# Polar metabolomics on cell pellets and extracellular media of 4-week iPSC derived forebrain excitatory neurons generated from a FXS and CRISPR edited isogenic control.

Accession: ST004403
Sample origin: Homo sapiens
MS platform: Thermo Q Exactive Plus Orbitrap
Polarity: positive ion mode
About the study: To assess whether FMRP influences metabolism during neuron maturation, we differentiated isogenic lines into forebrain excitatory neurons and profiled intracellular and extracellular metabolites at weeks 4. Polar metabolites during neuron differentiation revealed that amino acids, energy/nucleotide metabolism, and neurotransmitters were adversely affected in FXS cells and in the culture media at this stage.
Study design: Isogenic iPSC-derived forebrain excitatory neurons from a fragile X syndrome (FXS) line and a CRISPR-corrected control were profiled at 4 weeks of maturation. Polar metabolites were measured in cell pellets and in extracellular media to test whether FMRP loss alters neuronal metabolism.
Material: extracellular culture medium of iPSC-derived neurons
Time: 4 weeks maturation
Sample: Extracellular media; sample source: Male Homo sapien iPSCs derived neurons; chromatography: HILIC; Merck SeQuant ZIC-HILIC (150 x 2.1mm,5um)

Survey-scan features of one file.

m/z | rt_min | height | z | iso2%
194.104 | 5.04 | 1.1e5 | - | -
202.180 | 5.06 | 2.9e5 | - | -
184.181 | 5.06 | 2.3e5 | - | -
163.075 | 5.06 | 1.9e5 | - | -
250.128 | 5.06 | 1.7e5 | - | -
89.071 | 5.06 | 1.7e5 | - | -
275.103 | 5.06 | 1.5e5 | - | -
237.196 | 5.06 | 1.1e5 | - | -
213.160 | 5.06 | 9.1e4 | - | -
146.165 | 5.08 | 4.0e5 | - | -
135.067 | 5.08 | 2.7e5 | - | -
181.010 | 5.08 | 2.3e5 | - | -
139.061 | 5.08 | 1.4e5 | - | -
213.123 | 5.08 | 1.3e5 | - | -
170.081 | 5.08 | 1.1e5 | - | -
320.097 | 5.08 | 9.3e4 | - | -
140.107 | 5.08 | 9.2e4 | - | -
149.082 | 5.11 | 6.7e5 | - | -
137.042 | 5.11 | 3.2e5 | - | -
89.108 | 5.11 | 3.1e5 | - | -
143.154 | 5.11 | 1.7e5 | - | -
266.054 | 5.11 | 1.5e5 | - | -
156.102 | 5.11 | 1.2e5 | - | -
386.118 | 5.11 | 1.2e5 | - | -
364.136 | 5.11 | 1.0e5 | - | -
159.076 | 5.11 | 6.7e4 | - | -
228.098 | 5.13 | 6.7e5 | - | -
455.188 | 5.13 | 4.5e5 | 1 | -
139.087 | 5.13 | 4.3e5 | - | -
144.066 | 5.13 | 3.7e5 | - | -
126.103 | 5.13 | 3.5e5 | - | -
148.097 | 5.13 | 2.5e5 | - | -
139.050 | 5.13 | 2.1e5 | - | -
279.159 | 5.13 | 1.9e5 | - | -
126.055 | 5.13 | 1.8e5 | - | -
144.077 | 5.13 | 1.8e5 | - | -
152.071 | 5.13 | 1.7e5 | - | -
79.022 | 5.13 | 1.7e5 | - | -
250.043 | 5.13 | 1.2e5 | - | -
220.133 | 5.13 | 1.1e5 | - | -
185.092 | 5.13 | 1.0e5 | - | -
144.113 | 5.13 | 9.8e4 | - | -
161.096 | 5.13 | 9.5e4 | - | -
339.264 | 5.13 | 9.1e4 | - | -
134.118 | 5.13 | 8.9e4 | - | -
156.113 | 5.13 | 8.8e4 | - | -
126.086 | 5.13 | 7.6e4 | - | -
194.092 | 5.13 | 7.2e4 | - | -
758.219 | 5.13 | 6.7e4 | - | -
123.041 | 5.15 | 3.2e5 | - | -
164.067 | 5.15 | 3.0e5 | - | -
128.954 | 5.15 | 2.6e5 | - | -
253.085 | 5.15 | 2.5e5 | - | -
169.097 | 5.15 | 2.2e5 | - | -
428.275 | 5.15 | 1.8e5 | - | -
283.122 | 5.15 | 1.2e5 | - | -
275.067 | 5.15 | 1.1e5 | - | -
117.139 | 5.15 | 1.1e5 | - | -
154.061 | 5.15 | 9.8e4 | - | -
124.112 | 5.15 | 9.1e4 | - | -
212.212 | 5.15 | 8.0e4 | - | -
152.118 | 5.15 | 7.8e4 | - | -
132.066 | 5.15 | 7.2e4 | - | -
267.174 | 5.18 | 4.7e5 | 1 | -
154.990 | 5.18 | 1.8e5 | - | -
209.103 | 5.18 | 1.3e5 | - | -
159.149 | 5.18 | 9.2e4 | - | -
400.244 | 5.18 | 8.9e4 | - | -
138.055 | 5.18 | 8.1e4 | - | -
684.202 | 5.18 | 7.0e4 | - | -
268.140 | 5.20 | 3.9e5 | - | -
129.066 | 5.20 | 2.4e5 | - | -
139.018 | 5.20 | 1.9e5 | - | -
284.197 | 5.20 | 1.8e5 | - | -
116.144 | 5.20 | 1.5e5 | - | -
280.090 | 5.20 | 1.0e5 | - | -
170.096 | 5.20 | 8.3e4 | - | -
144.102 | 5.22 | 2.1e5 | - | -
132.111 | 5.22 | 1.5e5 | - | -
200.176 | 5.22 | 1.3e5 | - | -
114.128 | 5.22 | 9.8e4 | - | -
200.092 | 5.22 | 9.8e4 | - | -
75.064 | 5.22 | 9.5e4 | - | -
192.088 | 5.22 | 9.1e4 | - | -
118.065 | 5.25 | 7.4e5 | - | -
217.155 | 5.25 | 5.7e5 | - | -
126.103 | 5.25 | 3.1e5 | - | -
253.056 | 5.25 | 2.6e5 | - | -
142.098 | 5.25 | 1.7e5 | - | -
130.123 | 5.25 | 1.3e5 | - | -
181.097 | 5.25 | 8.9e4 | - | -
154.072 | 5.25 | 8.7e4 | - | -
176.082 | 5.25 | 8.3e4 | - | -
216.058 | 5.25 | 6.8e4 | - | -
146.060 | 5.27 | 7.3e5 | - | -
176.066 | 5.27 | 6.2e5 | - | -
231.074 | 5.27 | 2.5e5 | - | -
136.022 | 5.27 | 1.9e5 | - | -
174.055 | 5.27 | 1.8e5 | - | -
112.112 | 5.27 | 1.3e5 | - | -
329.142 | 5.27 | 9.8e4 | - | -
160.097 | 5.27 | 9.5e4 | - | -
221.092 | 5.30 | 6.2e5 | - | -
353.210 | 5.30 | 5.7e5 | 1 | -
92.111 | 5.30 | 5.5e5 | - | -
120.045 | 5.30 | 3.1e5 | - | -
86.094 | 5.30 | 2.7e5 | - | -
203.082 | 5.30 | 2.7e5 | - | -
163.087 | 5.30 | 1.9e5 | - | -
258.108 | 5.30 | 1.9e5 | - | -
370.233 | 5.30 | 1.5e5 | - | -
122.097 | 5.30 | 1.3e5 | - | -
210.079 | 5.30 | 1.2e5 | - | -
236.124 | 5.30 | 9.9e4 | - | -
326.193 | 5.30 | 9.8e4 | - | -
283.070 | 5.32 | 8.4e5 | - | -
472.176 | 5.32 | 3.0e5 | - | -
298.154 | 5.32 | 1.9e5 | - | -
115.051 | 5.32 | 1.4e5 | - | -
87.094 | 5.32 | 1.3e5 | - | -
175.087 | 5.32 | 1.2e5 | - | -
482.196 | 5.32 | 1.1e5 | - | -
213.094 | 5.32 | 8.6e4 | - | -
262.091 | 5.34 | 8.3e5 | - | -
302.114 | 5.34 | 7.8e5 | - | -
327.206 | 5.34 | 6.9e5 | - | -
447.190 | 5.34 | 6.2e5 | - | -
263.084 | 5.34 | 5.3e5 | - | -
521.169 | 5.34 | 4.3e5 | - | -
194.085 | 5.34 | 3.5e5 | - | -
404.185 | 5.34 | 2.5e5 | - | -
132.090 | 5.34 | 1.5e5 | - | -
170.118 | 5.34 | 1.3e5 | - | -
113.046 | 5.34 | 9.5e4 | - | -
114.075 | 5.34 | 7.9e4 | - | -
501.182 | 5.37 | 4.7e5 | - | -
157.097 | 5.37 | 2.3e5 | - | -
101.108 | 5.37 | 1.7e5 | - | -
515.161 | 5.39 | 7.0e5 | - | -
531.124 | 5.39 | 4.3e5 | - | -
533.124 | 5.39 | 4.1e5 | - | -
342.169 | 5.39 | 3.3e5 | - | -
199.084 | 5.39 | 2.9e5 | - | -
210.196 | 5.39 | 2.8e5 | - | -
157.134 | 5.39 | 2.0e5 | - | -
103.087 | 5.39 | 1.4e5 | - | -
128.107 | 5.39 | 1.2e5 | - | -
76.076 | 5.41 | 3.4e5 | - | -
162.103 | 5.41 | 2.2e5 | - | -
180.077 | 5.44 | 2.9e5 | - | -
81.045 | 5.46 | 4.5e5 | - | -
142.086 | 5.46 | 3.1e5 | - | -
198.083 | 5.46 | 2.1e5 | - | -
109.076 | 5.48 | 6.5e5 | - | -
164.093 | 5.48 | 3.9e5 | - | -
106.087 | 5.51 | 3.7e5 | - | -
242.098 | 5.53 | 6.3e5 | - | -
79.478 | 5.55 | 4.4e5 | - | -
119.300 | 5.55 | 4.2e5 | - | -
130.050 | 5.55 | 3.5e5 | - | -
82.066 | 5.58 | 4.9e5 | - | -
79.042 | 5.60 | 7.6e5 | - | -
158.118 | 5.60 | 5.6e5 | - | -
256.132 | 5.60 | 4.3e5 | - | -
132.089 | 5.65 | 6.4e5 | - | -
187.116 | 5.65 | 3.2e5 | - | -
128.107 | 5.67 | 5.1e5 | - | -
235.075 | 5.67 | 3.3e5 | - | -
678.290 | 5.72 | 7.3e5 | - | -
86.104 | 5.72 | 5.6e5 | - | -
520.146 | 5.72 | 5.2e5 | - | -
151.057 | 5.72 | 3.6e5 | - | -
534.122 | 5.74 | 6.1e5 | - | -
353.210 | 5.74 | 5.9e5 | - | -
330.062 | 5.74 | 5.0e5 | - | -
164.082 | 5.74 | 2.8e5 | - | -
108.056 | 5.74 | 2.5e5 | - | -
170.060 | 5.77 | 8.0e5 | 1 | -
205.087 | 5.77 | 6.4e5 | - | -
87.027 | 5.77 | 5.8e5 | - | -
533.124 | 5.77 | 5.3e5 | - | -
160.076 | 5.77 | 3.3e5 | - | -
976.386 | 5.77 | 3.2e5 | - | -
189.067 | 5.77 | 2.9e5 | - | -
84.045 | 5.77 | 2.6e5 | - | -
134.031 | 5.77 | 2.2e5 | - | -
409.212 | 5.77 | 2.2e5 | - | -
182.165 | 5.77 | 2.2e5 | - | -
105.045 | 5.77 | 1.9e5 | - | -
138.049 | 5.79 | 6.8e5 | - | -
327.206 | 5.79 | 5.5e5 | - | -
739.282 | 5.79 | 5.2e5 | - | -
147.063 | 5.79 | 5.1e5 | - | -
142.065 | 5.79 | 2.9e5 | - | -
531.124 | 5.79 | 2.7e5 | - | -
753.253 | 5.79 | 2.3e5 | - | -
165.077 | 5.79 | 1.5e5 | - | -
759.267 | 5.81 | 5.3e5 | - | -
206.094 | 5.81 | 4.4e5 | - | -
143.073 | 5.81 | 3.9e5 | - | -
